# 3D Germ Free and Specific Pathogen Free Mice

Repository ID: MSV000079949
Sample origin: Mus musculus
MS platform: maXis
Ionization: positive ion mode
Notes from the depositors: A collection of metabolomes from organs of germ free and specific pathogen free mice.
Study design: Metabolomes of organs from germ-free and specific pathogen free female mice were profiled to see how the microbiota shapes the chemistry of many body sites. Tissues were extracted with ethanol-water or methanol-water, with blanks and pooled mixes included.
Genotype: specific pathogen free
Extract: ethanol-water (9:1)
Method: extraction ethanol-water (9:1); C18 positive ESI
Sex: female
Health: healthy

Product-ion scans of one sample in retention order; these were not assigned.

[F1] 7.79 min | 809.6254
intense (over 40%): 351.251 | moderate (10 to 40%): 352.254 481.364 | faint (up to 10%): 184.071 385.180 482.369 389.194 311.249 313.269 334.909 481.220 321.706 470.662 277.190 164.930 195.123 206.060 787.447 442.045 479.317 517.255 133.087

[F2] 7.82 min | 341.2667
intense (over 40%): 341.266 | moderate (10 to 40%): 106.087 298.254 240.234 327.246 220.206 208.125 189.155 95.048 111.115 125.077 100.001 128.063 239.126 299.254 | faint (up to 10%): 79.050 154.126 168.096 240.266 190.160 95.084 264.276

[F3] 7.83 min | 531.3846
intense (over 40%): 531.387 | moderate (10 to 40%): 474.291 367.193 143.017 91.054 175.074 200.156 174.079 | faint (up to 10%): 396.867 471.326 117.073 263.194 308.161 359.260 472.266 286.189 325.185 161.134 363.246 328.206 393.181 106.084

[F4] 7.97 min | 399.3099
intense (over 40%): 399.309 | moderate (10 to 40%): 135.084 91.053 121.103 120.092 279.240 144.817 276.070 365.245 123.062 123.111 153.025 86.097 93.070 230.096 290.140 155.085 227.183 317.237 397.245 119.119 296.359

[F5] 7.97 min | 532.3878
intense (over 40%): 108.087 143.017 329.213 532.389 117.089 330.214 | moderate (10 to 40%): 515.410 365.217 365.910 421.179 503.318 115.026 115.081 429.275 155.113 264.163 89.010 99.080 137.107 161.028 186.923 493.206

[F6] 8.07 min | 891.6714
intense (over 40%): 537.394 538.400 | moderate (10 to 40%): 539.394 | faint (up to 10%): 401.262 377.261 378.001 515.263 419.304 480.203 541.417 539.498 461.031 535.295 476.156 537.279 124.997 345.221 527.266 675.267 182.804 224.879 316.080

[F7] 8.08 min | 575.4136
intense (over 40%): 575.415 | moderate (10 to 40%): 516.322 86.095 332.205 464.224 266.211 205.082 348.290 514.312 267.189 223.064 503.304 377.266 263.152 442.777 | faint (up to 10%): 238.125 208.097 291.228 542.383 479.271 482.161 573.196

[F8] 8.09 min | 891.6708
intense (over 40%): 537.394 | moderate (10 to 40%): 538.398 377.261 539.395 | faint (up to 10%): 401.261 628.536 129.057 376.943 538.044 540.400 337.271 401.319 415.848 888.145 457.330 543.406 433.101 361.361 469.254 532.200 537.457 497.151

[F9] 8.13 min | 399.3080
intense (over 40%): 399.306 | moderate (10 to 40%): 285.113 95.088 397.234 285.264 103.053 358.902 381.181 281.100 193.012 217.052 397.663 149.101 352.364 296.297 362.117 397.140 341.192 253.140 233.078 311.295 117.066

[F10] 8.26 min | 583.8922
intense (over 40%): 583.891 396.360 389.248 | moderate (10 to 40%): 395.359 408.378 379.312 206.140 175.135 368.122 313.199 311.260 161.114 448.905 186.076 186.127 203.089 302.136 581.277 164.933 286.962 545.247 581.200

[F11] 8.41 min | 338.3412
intense (over 40%): 224.128 225.131 | moderate (10 to 40%): 195.090 152.107 336.253 150.092 194.084 95.091 | faint (up to 10%): 123.115 111.080 107.089 320.335 93.068 154.072 178.165 121.105 109.099 100.072 209.130 207.132 212.200 213.113

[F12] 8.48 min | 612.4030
intense (over 40%): 612.401 | moderate (10 to 40%): 203.131 73.077 326.110 274.200 389.904 117.091 609.340 334.200 552.357 176.138 284.866 238.229 316.143 99.080 357.111 222.924 351.245 215.143 157.119 175.126 199.226

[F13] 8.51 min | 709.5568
intense (over 40%): 353.266 379.283 | moderate (10 to 40%): 380.284 351.251 | faint (up to 10%): 354.269 355.272 352.254 381.283 350.268 236.147 707.401 189.171 240.154 339.275 473.353 363.266 368.199 346.833 377.311 205.199 298.825 351.726

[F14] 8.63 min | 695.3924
intense (over 40%): 695.393 | moderate (10 to 40%): 379.282 343.223 380.277 227.036 337.168 139.004 | faint (up to 10%): 108.089 693.414 164.962 337.301 396.709 418.186 392.177 231.023 254.106 414.230 158.979 413.219 124.079 334.241 211.023

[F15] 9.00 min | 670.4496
intense (over 40%): 670.450 186.125 537.394 445.261 615.428 157.102 245.164 555.249 87.044 496.734 233.203 279.276 289.122 429.287 291.216 473.258 537.436 160.078 563.373 233.169 391.279 506.332

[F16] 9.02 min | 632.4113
intense (over 40%): 632.411 | moderate (10 to 40%): 572.395 460.265 630.394 629.417 573.398 520.284 | faint (up to 10%): 348.142 461.271 463.236 308.152 206.097 242.219 576.386 247.203 521.290 290.145 524.108 458.230 534.352 532.392 337.159

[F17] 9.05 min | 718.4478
intense (over 40%): 718.449 | moderate (10 to 40%): 658.422 546.304 716.436 715.458 486.280 335.167 | faint (up to 10%): 659.430 251.122 204.107 387.994 538.397 133.100 311.137 598.404 115.076 363.157 283.226 335.251 547.305 137.058 260.164

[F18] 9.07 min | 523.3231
intense (over 40%): 523.325 | moderate (10 to 40%): 411.198 521.309 190.118 102.000 151.152 123.042 | faint (up to 10%): 113.104 287.191 282.120 218.113 521.386 256.132 264.116 306.195 201.079 268.838 184.898 197.085 323.262 184.077 223.111

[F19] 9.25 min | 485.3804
intense (over 40%): 485.381 | moderate (10 to 40%): 206.065 133.103 181.122 177.171 246.869 149.019 249.010 285.194 | faint (up to 10%): 94.947 369.221 313.041 215.181 195.106 441.339 483.374 443.354 459.351 410.195 143.040 409.234 438.300

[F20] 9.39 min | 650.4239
intense (over 40%): 650.429 568.424 590.409 | moderate (10 to 40%): 456.293 344.170 478.294 592.446 123.117 268.083 648.410 337.118 278.994 591.391 165.056 305.205 300.790 304.157 215.053 284.815 538.302 281.140 410.296

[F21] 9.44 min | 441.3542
intense (over 40%): 441.353 | faint (up to 10%): 379.301 207.174 439.757 95.085 283.230 251.098 207.063 275.103 388.316 93.072 239.003 349.162 439.320 375.320 106.059 90.974 123.049 181.106 184.895 303.142 341.122

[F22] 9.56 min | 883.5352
intense (over 40%): 883.537 | moderate (10 to 40%): 415.173 528.300 119.087 203.058 284.852 712.504 720.555 532.952 365.191 472.204 881.274 416.874 441.235 622.301 120.852 795.927 581.281 736.064 778.077 285.133 522.245

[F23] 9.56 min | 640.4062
intense (over 40%): 637.393 640.410 638.403 | moderate (10 to 40%): 267.091 211.099 316.203 341.189 233.175 200.122 131.103 637.483 265.067 443.312 212.102 229.134 341.163 583.224 272.128 115.072 304.848 327.174 377.217

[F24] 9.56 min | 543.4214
intense (over 40%): 543.425 | moderate (10 to 40%): 167.071 192.134 434.254 370.260 185.080 156.064 258.133 121.065 150.090 377.263 432.237 433.248 128.069 88.078 216.091 218.118 147.050 352.252 484.380 277.115 151.093

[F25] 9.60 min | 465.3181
intense (over 40%): 465.319 | moderate (10 to 40%): 353.195 241.062 463.300 133.098 139.151 277.254 291.167 137.084 113.057 155.140 221.212 109.098 406.308 296.123 351.198 | faint (up to 10%): 171.057 363.188 417.288 137.065 165.071 231.101

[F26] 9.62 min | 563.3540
intense (over 40%): 563.354 | moderate (10 to 40%): 561.324 503.337 197.080 229.080 391.205 124.090 393.231 452.239 169.087 167.069 239.092 310.308 347.177 151.076 261.214 505.450 365.252 519.268 119.907 150.021 509.602

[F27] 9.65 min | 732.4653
intense (over 40%): 732.465 | moderate (10 to 40%): 184.075 306.172 672.446 | faint (up to 10%): 728.491 384.210 307.174 242.210 674.469 729.518 439.282 130.122 337.118 675.492 261.147 311.143 140.070 447.288 714.851 184.898 275.208 366.193

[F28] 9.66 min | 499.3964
intense (over 40%): 499.397 | moderate (10 to 40%): 497.350 254.888 261.089 391.200 288.898 111.044 131.074 | faint (up to 10%): 221.236 151.010 115.081 262.169 137.072 184.887 389.237 496.605 263.126 363.287 273.105 177.018 225.126 311.179

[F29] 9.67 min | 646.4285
intense (over 40%): 646.428 | moderate (10 to 40%): 234.150 283.117 262.143 280.157 586.410 587.412 589.372 644.420 223.100 474.280 534.304 241.108 | faint (up to 10%): 585.391 235.149 644.537 532.294 322.163 207.136 225.109 266.117 308.195

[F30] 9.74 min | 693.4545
intense (over 40%): 693.454 | moderate (10 to 40%): 691.440 691.511 117.094 687.045 67.981 477.307 337.272 455.334 247.249 405.227 355.262 505.350 525.444 243.117 261.183 | faint (up to 10%): 147.115 335.223 437.205 635.432 192.117 404.028
